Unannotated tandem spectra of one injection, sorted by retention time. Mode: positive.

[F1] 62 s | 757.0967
[136.073: 14.0; 161.025: 6.6; 181.134: 7.4; 298.114: 5.0; 339.130: 5.4; 341.124: 6.2; 376.314: 5.4; 413.234: 4.9; 487.753: 6.0; 543.088: 6.3; 603.169: 6.7; 623.031: 5.0; 644.016: 100.0; 645.006: 22.1]

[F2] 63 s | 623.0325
[289.943: 7.6; 331.953: 13.2; 351.959: 9.7; 353.954: 7.7; 393.970: 24.4; 413.978: 16.3; 415.973: 14.5; 455.986: 22.1; 475.993: 22.7; 477.989: 40.0; 540.006: 100.0; 541.009: 12.2; 558.018: 34.2; 623.032: 99.8]

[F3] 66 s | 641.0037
[182.074: 7.8; 223.108: 7.6; 255.109: 9.5; 286.054: 7.3; 310.984: 7.9; 323.134: 10.7; 329.139: 8.7; 349.221: 8.3; 420.089: 7.7; 518.001: 7.2; 602.021: 100.0; 603.027: 15.1; 622.021: 8.0; 638.302: 8.3]

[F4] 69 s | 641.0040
[138.050: 5.3; 191.056: 5.5; 219.015: 6.6; 300.039: 4.4; 383.055: 4.3; 435.966: 6.0; 440.187: 4.4; 540.024: 4.8; 543.101: 4.9; 602.022: 100.0; 603.031: 21.4; 622.038: 5.9; 641.006: 13.8]

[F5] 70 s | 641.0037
[209.141: 8.2; 231.012: 10.4; 271.083: 8.5; 378.152: 8.3; 489.208: 9.1; 496.014: 9.8; 517.987: 11.6; 539.994: 13.6; 543.878: 7.9; 582.019: 10.2; 602.022: 100.0; 603.020: 12.4; 630.974: 8.4; 640.999: 13.1]

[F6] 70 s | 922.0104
[205.080: 10.4; 217.052: 8.9; 299.148: 8.1; 301.048: 5.8; 305.066: 7.2; 305.138: 11.8; 331.090: 8.0; 379.139: 6.3; 565.969: 5.5; 612.595: 7.7; 621.994: 9.7; 636.639: 5.5; 644.034: 6.2; 922.010: 100.0]

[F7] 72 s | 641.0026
[185.112: 5.2; 211.118: 9.6; 303.935: 5.2; 338.013: 5.6; 339.059: 5.1; 341.141: 8.1; 358.118: 5.4; 367.234: 4.9; 368.195: 6.0; 540.019: 5.1; 582.022: 7.5; 602.027: 100.0; 603.034: 19.8; 641.008: 14.4]

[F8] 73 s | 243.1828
[102.092: 23.0; 121.069: 5.5; 123.115: 7.1; 127.007: 4.4; 144.068: 5.3; 145.052: 21.8; 153.088: 4.3; 154.049: 6.8; 162.078: 5.8; 170.067: 6.4; 193.147: 6.2; 202.108: 100.0; 203.093: 4.4; 220.064: 6.4]

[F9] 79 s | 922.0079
[186.009: 7.0; 214.013: 6.0; 230.051: 6.4; 255.893: 7.8; 294.078: 6.4; 299.154: 8.2; 301.146: 6.9; 459.163: 6.0; 550.246: 6.5; 591.734: 7.9; 622.029: 20.6; 790.007: 6.1; 797.137: 6.6; 922.016: 100.0]

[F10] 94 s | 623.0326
[289.943: 6.7; 331.954: 10.5; 351.960: 7.8; 393.971: 24.2; 395.966: 5.3; 413.978: 11.8; 415.972: 13.3; 455.986: 18.2; 475.993: 23.6; 477.989: 36.9; 540.006: 96.6; 541.007: 12.7; 558.016: 34.6; 623.032: 100.0]

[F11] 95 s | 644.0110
[227.194: 5.9; 269.065: 5.8; 272.936: 5.8; 332.931: 7.0; 537.999: 6.1; 540.000: 7.6; 541.992: 6.0; 562.010: 8.0; 582.033: 6.7; 601.966: 8.2; 602.022: 51.0; 603.028: 18.3; 639.956: 5.7; 644.012: 100.0]

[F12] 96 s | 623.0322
[289.943: 7.1; 331.953: 11.0; 351.960: 8.8; 393.971: 21.0; 413.977: 14.0; 415.972: 13.0; 455.986: 18.6; 457.982: 5.5; 475.993: 21.3; 477.989: 36.2; 540.006: 100.0; 541.008: 11.6; 558.016: 32.6; 623.032: 88.4]

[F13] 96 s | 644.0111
[212.924: 6.0; 217.156: 5.6; 241.089: 5.2; 244.122: 5.2; 284.122: 5.2; 289.007: 5.9; 521.999: 5.9; 582.031: 6.2; 601.961: 8.1; 602.024: 50.5; 603.039: 9.3; 622.034: 6.5; 637.964: 6.8; 644.014: 100.0]

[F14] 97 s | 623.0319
[289.943: 7.7; 331.953: 12.0; 351.960: 9.6; 393.970: 24.9; 413.975: 15.9; 415.971: 14.5; 455.987: 20.6; 457.981: 7.2; 475.993: 23.4; 477.989: 40.4; 540.006: 100.0; 541.010: 14.1; 558.017: 33.5; 623.031: 94.7]

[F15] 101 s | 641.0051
[165.007: 5.5; 293.072: 5.3; 368.086: 4.7; 393.963: 6.4; 398.964: 4.5; 410.263: 4.8; 455.972: 4.6; 582.015: 8.6; 601.958: 10.7; 602.019: 100.0; 603.032: 10.5; 619.986: 4.5; 622.034: 10.1; 641.004: 14.5]

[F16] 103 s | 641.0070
[167.091: 8.0; 290.003: 7.2; 291.103: 5.7; 365.170: 6.1; 402.098: 6.6; 455.983: 6.2; 540.013: 9.3; 557.063: 6.4; 582.004: 7.3; 597.929: 5.5; 602.027: 100.0; 603.025: 21.9; 622.014: 5.7; 641.007: 5.8]

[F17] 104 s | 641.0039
[318.034: 6.0; 320.985: 7.9; 375.073: 6.0; 387.157: 6.0; 401.256: 6.1; 438.021: 6.2; 472.001: 6.0; 517.999: 9.6; 540.010: 6.7; 551.078: 7.7; 601.935: 6.4; 602.023: 100.0; 603.020: 19.5; 631.001: 7.1]

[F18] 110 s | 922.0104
[157.080: 4.5; 250.079: 4.2; 319.085: 4.5; 441.070: 4.5; 495.902: 5.0; 528.032: 5.5; 614.471: 5.7; 622.054: 4.8; 623.062: 4.1; 629.923: 4.8; 643.940: 4.1; 644.009: 12.8; 677.972: 4.2; 922.014: 100.0]

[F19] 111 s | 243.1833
[95.079: 7.3; 102.074: 12.7; 102.093: 100.0; 103.098: 10.9; 123.116: 30.7; 147.010: 6.6; 171.110: 6.6; 184.169: 8.9; 188.083: 7.0; 195.060: 6.8; 203.061: 9.6; 217.034: 10.9; 226.115: 6.2; 229.077: 9.9]

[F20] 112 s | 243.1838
[102.093: 100.0; 103.093: 9.8; 110.075: 5.6; 116.072: 5.4; 123.119: 42.2; 124.121: 6.3; 128.101: 4.9; 144.054: 7.0; 153.068: 4.9; 186.101: 5.4; 200.187: 5.1; 201.012: 6.9; 213.121: 5.6; 214.137: 5.8]

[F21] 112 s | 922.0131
[275.073: 5.8; 279.140: 6.5; 303.109: 6.5; 305.137: 10.8; 322.973: 5.4; 339.145: 5.9; 395.063: 5.7; 401.130: 5.7; 620.595: 5.0; 660.051: 5.7; 674.491: 4.9; 677.987: 4.9; 884.065: 6.0; 922.012: 100.0]

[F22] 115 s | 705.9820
[234.111: 6.4; 292.912: 6.3; 316.139: 5.7; 381.985: 5.7; 420.150: 6.6; 453.994: 6.3; 518.011: 6.2; 602.022: 42.4; 644.010: 100.0; 645.010: 20.8; 657.954: 6.5; 680.264: 6.3; 685.976: 6.8; 705.990: 40.3]

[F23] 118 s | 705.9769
[312.041: 9.3; 334.175: 8.1; 489.176: 8.7; 517.997: 8.9; 555.982: 7.4; 575.890: 7.2; 581.295: 7.7; 582.010: 13.2; 602.024: 52.9; 622.016: 7.4; 622.044: 11.4; 644.009: 100.0; 677.989: 12.5; 705.978: 40.4]

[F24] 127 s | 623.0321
[289.943: 7.5; 331.952: 11.0; 351.961: 9.9; 393.971: 22.5; 413.976: 16.0; 415.973: 13.2; 455.987: 19.7; 457.983: 7.2; 475.991: 25.3; 477.989: 41.7; 540.006: 100.0; 541.008: 12.1; 558.018: 34.5; 623.033: 97.5]

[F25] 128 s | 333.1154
[115.046: 4.2; 116.072: 5.7; 144.065: 8.0; 162.077: 16.2; 165.040: 4.2; 170.079: 6.9; 173.119: 6.4; 187.143: 6.6; 201.088: 4.6; 201.126: 9.1; 254.067: 6.2; 275.111: 53.8; 276.116: 9.5; 333.117: 100.0]

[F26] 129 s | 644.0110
[129.106: 6.4; 166.058: 6.5; 235.082: 6.8; 263.137: 6.6; 312.041: 10.8; 517.989: 8.0; 582.031: 6.8; 600.078: 6.5; 601.947: 10.0; 602.023: 59.1; 603.024: 19.3; 640.995: 8.0; 642.000: 8.6; 644.011: 100.0]

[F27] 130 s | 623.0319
[289.944: 7.6; 331.953: 12.4; 351.959: 9.2; 393.971: 20.5; 413.977: 15.1; 415.973: 14.9; 455.987: 22.2; 457.983: 6.5; 475.993: 21.0; 477.990: 40.9; 540.006: 100.0; 541.009: 11.7; 558.017: 33.9; 623.032: 95.1]

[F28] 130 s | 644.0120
[213.134: 6.2; 250.073: 7.0; 350.942: 9.4; 370.131: 6.2; 489.044: 8.7; 517.996: 13.1; 540.906: 7.8; 562.004: 6.2; 602.027: 44.5; 603.030: 12.5; 622.030: 10.0; 637.976: 15.6; 639.974: 13.4; 644.010: 100.0]

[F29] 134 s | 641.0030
[142.049: 4.3; 161.092: 5.0; 215.124: 5.6; 301.110: 4.7; 313.187: 5.7; 366.190: 4.8; 400.232: 4.6; 407.120: 4.3; 540.007: 4.5; 562.021: 5.6; 602.022: 100.0; 603.022: 14.1; 604.024: 4.5; 641.006: 8.4]

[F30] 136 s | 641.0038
[267.117: 8.0; 302.177: 7.1; 340.180: 7.3; 355.139: 10.6; 391.992: 8.0; 393.985: 9.3; 410.249: 8.0; 505.109: 7.7; 514.055: 7.4; 582.019: 8.6; 602.023: 100.0; 603.019: 19.0; 630.092: 7.3; 641.000: 13.6]

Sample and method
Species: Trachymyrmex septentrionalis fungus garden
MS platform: maXis
This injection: method: C18 reversed phase, ESI positive, maXis Q-TOF; extract: dichloromethane:methanol 2:1; material: fungus garden
Title: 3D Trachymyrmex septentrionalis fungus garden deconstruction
